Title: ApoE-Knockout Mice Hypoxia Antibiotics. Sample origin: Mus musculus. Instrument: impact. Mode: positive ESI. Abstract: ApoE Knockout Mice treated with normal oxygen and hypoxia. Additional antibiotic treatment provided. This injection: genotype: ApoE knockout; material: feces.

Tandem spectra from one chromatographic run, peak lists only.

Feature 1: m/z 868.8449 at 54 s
167.034 230
186.077 114
197.045 151
204.087 168
274.092 999
292.102 316
555.240 167
573.252 296
789.363 261
790.361 119

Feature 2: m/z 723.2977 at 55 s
126.055 572
138.055 410
168.064 624
186.075 621
197.043 676
204.087 681
217.117 457
274.091 999
292.101 359
555.240 359

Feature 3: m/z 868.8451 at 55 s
167.033 235
197.043 179
204.087 176
217.117 192
274.091 999
275.095 137
292.102 310
555.240 230
573.250 257
789.363 277

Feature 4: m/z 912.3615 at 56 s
167.035 195
186.076 157
197.044 152
204.086 279
274.092 999
275.096 185
292.101 350
642.269 150
660.281 214
876.393 318

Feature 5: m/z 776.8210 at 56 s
166.050 153
186.076 167
197.043 184
204.088 263
256.080 195
274.091 999
275.091 185
292.101 209
399.190 179
605.310 279

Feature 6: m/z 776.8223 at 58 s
167.036 189
197.043 185
204.087 231
256.085 147
274.091 999
275.094 195
292.101 145
399.189 187
516.266 219
605.310 287

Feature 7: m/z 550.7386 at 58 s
121.026 311
138.054 190
144.064 187
167.037 230
186.074 330
197.044 189
204.086 208
215.138 999
230.112 210
274.091 526

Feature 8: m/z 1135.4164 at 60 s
138.054 174
167.035 158
168.065 413
204.086 784
205.086 136
274.091 999
275.093 131
292.103 443
366.139 603
657.231 207

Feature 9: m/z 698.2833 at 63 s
126.056 138
167.034 279
197.043 179
204.088 207
214.070 175
215.140 192
234.108 205
256.081 134
274.092 999
292.102 310

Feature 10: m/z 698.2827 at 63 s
121.027 243
167.034 379
186.076 217
187.143 227
197.042 276
204.086 352
234.108 183
256.084 200
274.091 999
292.102 285

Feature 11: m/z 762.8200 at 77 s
121.027 275
167.032 418
178.049 255
186.076 278
197.044 265
204.089 556
215.055 260
274.092 999
577.316 489
578.321 418

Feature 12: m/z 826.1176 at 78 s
116.067 42
188.069 573
189.075 84
204.088 95
205.095 167
274.091 82
621.868 40
622.029 999
623.030 171
624.043 43

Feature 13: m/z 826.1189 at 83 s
146.058 27
159.092 39
188.070 438
189.074 50
204.076 29
205.095 127
540.006 33
622.028 999
623.032 180
624.033 69

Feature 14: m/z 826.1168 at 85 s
170.058 51
188.071 481
204.083 77
205.095 223
274.089 50
292.101 85
307.109 60
540.005 78
622.030 999
623.034 173

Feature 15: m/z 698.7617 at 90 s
104.051 354
151.038 163
178.046 196
185.091 168
186.072 287
204.084 227
274.092 999
292.105 263
307.113 225
449.211 173

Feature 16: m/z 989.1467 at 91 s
151.087 112
174.058 176
175.085 202
189.069 127
191.082 105
279.113 129
307.110 456
324.136 999
325.138 186
368.127 280

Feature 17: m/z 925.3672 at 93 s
175.087 241
204.085 234
274.091 338
292.101 303
307.112 366
324.136 999
325.139 206
368.126 450
534.275 579
535.282 224

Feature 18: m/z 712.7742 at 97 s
179.033 581
186.076 341
197.044 438
204.086 570
219.134 348
274.091 999
292.103 313
316.101 698
334.111 312
435.206 380

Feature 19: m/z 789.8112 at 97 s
126.053 113
167.033 224
197.044 252
204.085 218
227.100 157
274.092 999
292.101 409
344.180 572
431.210 116
631.289 404

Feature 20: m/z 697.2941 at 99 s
167.033 298
186.076 140
197.045 298
204.086 262
256.081 147
274.091 999
275.093 158
292.101 248
316.132 174
446.258 155

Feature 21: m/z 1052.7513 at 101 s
126.054 139
138.055 91
167.034 130
186.076 244
197.044 152
204.086 393
274.091 999
275.094 160
292.101 419
495.179 112

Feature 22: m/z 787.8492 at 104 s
167.032 235
179.033 195
197.044 230
204.086 185
214.069 196
274.091 999
292.102 218
411.261 234
627.368 557
628.373 211

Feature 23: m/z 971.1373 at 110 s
106.065 288
160.042 162
174.054 188
192.047 254
193.053 40
211.071 40
350.116 326
351.118 55
622.028 999
623.032 150

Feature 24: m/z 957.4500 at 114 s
126.054 82
167.034 128
186.076 140
197.044 103
204.087 191
256.081 96
274.092 999
275.094 119
292.102 313
751.434 88

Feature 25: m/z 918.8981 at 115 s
126.056 260
186.076 455
204.086 623
256.085 260
274.091 999
275.098 230
292.105 666
366.142 249
545.293 420
888.468 235

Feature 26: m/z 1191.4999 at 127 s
337.252 137
462.266 999
463.269 309
480.277 743
481.280 218
498.288 643
499.290 177
516.297 174
1013.575 138
1031.589 166

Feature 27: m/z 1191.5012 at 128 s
337.251 166
462.265 999
463.269 313
464.267 83
480.276 644
481.281 261
498.287 523
499.290 130
516.298 95
1031.587 100

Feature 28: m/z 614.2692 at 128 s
126.021 133
208.065 90
227.144 115
319.243 121
337.251 450
338.253 92
462.266 999
463.267 262
464.267 68
480.276 137

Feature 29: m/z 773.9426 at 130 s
126.021 474
319.241 79
337.251 238
355.263 162
462.266 538
463.270 158
480.277 999
481.279 275
482.277 91
498.287 97

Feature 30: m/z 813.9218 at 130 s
126.021 244
337.251 360
338.256 92
355.262 120
462.266 999
463.269 291
464.268 108
480.277 736
481.279 235
498.288 244

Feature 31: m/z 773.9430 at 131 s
126.021 918
337.253 387
353.244 163
355.263 247
462.266 623
463.266 220
478.260 189
480.276 999
481.277 300
496.268 211

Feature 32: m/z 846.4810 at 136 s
267.173 75
331.191 69
337.250 340
338.255 60
462.265 999
463.268 318
464.276 97
480.274 305
481.275 67
498.289 100

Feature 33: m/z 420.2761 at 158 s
91.056 76
95.084 107
109.100 120
123.119 72
141.131 77
151.075 72
165.093 82
182.056 189
197.081 999
198.085 162

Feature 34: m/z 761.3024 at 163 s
125.001 36
184.073 685
185.078 61
297.122 47
299.138 999
300.141 251
301.146 36
475.170 349
476.171 107
583.258 56

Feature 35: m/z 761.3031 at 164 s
120.085 41
124.998 47
184.073 959
185.075 55
255.144 42
299.139 999
300.140 190
475.171 366
476.171 92
583.263 81

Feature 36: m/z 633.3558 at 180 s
105.072 121
109.102 121
119.083 125
130.048 146
132.085 126
144.102 178
157.102 134
165.092 127
187.149 123
633.355 999

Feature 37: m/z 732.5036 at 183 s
184.073 97
265.251 26
270.276 23
282.278 211
283.280 42
300.289 198
301.295 37
318.299 999
319.302 231
320.306 36

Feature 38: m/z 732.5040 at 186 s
184.073 360
185.078 42
256.263 44
282.280 206
283.282 48
300.289 259
301.292 75
318.299 999
319.303 240
320.306 33

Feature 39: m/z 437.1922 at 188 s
98.967 68
102.059 80
160.044 70
161.136 71
165.094 70
189.113 68
215.173 103
220.179 71
303.125 66
437.191 999

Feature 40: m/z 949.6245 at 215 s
104.106 218
184.073 519
459.250 48
478.333 75
479.330 40
496.338 999
497.341 256
498.348 66
518.320 160
519.323 65

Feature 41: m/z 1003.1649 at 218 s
104.106 372
184.073 378
459.248 269
460.250 75
496.339 999
497.343 295
498.343 74
518.321 740
519.324 198
991.669 132

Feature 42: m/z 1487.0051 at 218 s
104.106 130
184.073 101
478.329 50
496.340 999
497.341 289
498.344 42
599.438 37
991.671 425
992.676 229
993.677 84

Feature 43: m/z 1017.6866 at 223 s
104.106 362
184.073 999
459.248 161
496.339 751
497.339 248
518.320 378
519.327 274
522.355 442
523.358 150
1017.686 167

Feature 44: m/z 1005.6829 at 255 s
104.107 132
184.074 582
341.304 65
482.324 50
487.283 54
506.359 67
524.370 999
525.375 196
526.281 50
546.348 82

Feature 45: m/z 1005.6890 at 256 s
104.105 190
184.073 427
185.074 49
487.275 90
506.353 83
507.364 68
524.369 999
525.372 295
526.378 86
547.354 53

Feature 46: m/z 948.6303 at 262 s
104.107 252
184.074 423
185.074 44
426.358 56
506.358 87
524.370 999
525.376 238
526.374 56
546.351 89
547.367 54

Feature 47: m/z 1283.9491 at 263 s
104.106 145
184.073 999
185.076 106
487.276 70
524.371 396
525.371 140
546.351 135
760.586 243
761.589 212
1283.942 94

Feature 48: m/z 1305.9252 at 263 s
86.098 197
184.074 556
487.276 543
524.370 379
546.355 999
547.357 364
724.506 197
782.566 625
783.576 307
1305.921 220

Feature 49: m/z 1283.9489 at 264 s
104.106 142
184.072 999
185.077 94
524.371 358
525.372 166
546.349 169
758.576 118
760.586 213
761.589 140
1283.937 100

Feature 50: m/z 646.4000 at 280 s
165.091 39
187.074 33
199.020 71
451.338 31
468.358 34
469.364 999
470.368 344
471.372 63
511.377 30
646.393 85

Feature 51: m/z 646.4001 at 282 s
184.073 41
199.022 201
205.028 36
217.030 39
468.350 97
469.364 999
470.370 260
471.376 67
628.387 35
646.395 76

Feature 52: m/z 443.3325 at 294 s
84.047 62
165.090 115
174.078 52
175.117 49
184.067 53
191.162 49
249.186 52
423.334 58
441.243 80
443.333 999

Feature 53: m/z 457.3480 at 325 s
95.083 77
112.941 108
113.001 94
133.094 77
169.039 77
177.110 73
259.132 94
411.813 77
438.449 69
457.348 999

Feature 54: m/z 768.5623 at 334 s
146.980 554
184.073 999
185.079 129
563.502 84
585.479 96
587.496 110
707.492 94
709.498 152
710.494 98
711.493 98

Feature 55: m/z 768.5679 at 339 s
97.096 79
146.981 320
184.073 999
185.077 92
563.510 65
564.549 57
585.480 126
586.490 65
587.492 58
709.488 191

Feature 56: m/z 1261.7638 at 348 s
126.055 80
144.065 73
186.076 296
187.079 61
204.087 644
205.090 95
366.139 999
367.143 140
368.146 59
572.527 129

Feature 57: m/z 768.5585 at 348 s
146.981 418
164.993 90
184.072 999
185.076 128
563.527 67
565.543 69
709.475 70
709.511 155
710.517 80
768.568 97

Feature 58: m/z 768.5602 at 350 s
146.981 322
184.073 999
185.076 167
186.083 55
563.508 79
564.547 58
587.489 86
599.508 65
709.503 118
711.490 77

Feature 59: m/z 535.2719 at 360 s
120.081 88
122.049 90
140.064 95
177.107 85
209.048 80
447.212 88
448.256 88
459.981 85
478.320 106
535.268 999

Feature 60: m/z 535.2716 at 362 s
89.056 73
95.087 67
119.084 82
146.107 84
373.058 71
448.214 69
463.250 67
476.254 122
477.260 82
535.268 999

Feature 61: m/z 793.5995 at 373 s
146.983 288
184.073 999
185.076 163
186.077 48
591.539 68
606.550 37
613.515 101
614.517 30
737.513 65
782.568 41

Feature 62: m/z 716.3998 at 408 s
119.084 999
171.014 99
184.072 242
238.102 79
245.105 84
263.120 82
303.181 143
304.173 74
395.211 77
577.516 79

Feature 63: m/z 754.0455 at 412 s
115.113 118
124.995 99
146.980 123
173.155 181
174.155 94
184.073 999
231.194 79
447.298 89
551.501 101
711.374 99

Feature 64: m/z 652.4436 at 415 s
108.048 72
218.153 999
219.158 405
264.273 76
266.283 95
435.302 828
436.243 72
436.301 345
437.306 70
650.630 73

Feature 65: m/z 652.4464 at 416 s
164.922 87
218.154 999
219.157 204
264.272 69
266.268 58
284.292 56
435.299 850
436.301 256
437.303 58
632.628 53

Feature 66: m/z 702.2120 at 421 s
223.062 487
225.043 324
299.059 564
303.021 294
355.069 999
356.070 379
359.028 800
371.098 377
373.081 266
429.086 351

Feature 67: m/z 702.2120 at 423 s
167.055 253
223.064 618
225.043 233
285.010 430
299.061 549
355.069 999
356.068 421
359.028 603
360.026 221
371.099 309

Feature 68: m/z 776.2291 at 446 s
167.053 231
223.063 348
285.009 291
299.061 560
355.068 999
356.069 249
359.027 437
371.101 220
373.081 247
429.089 179
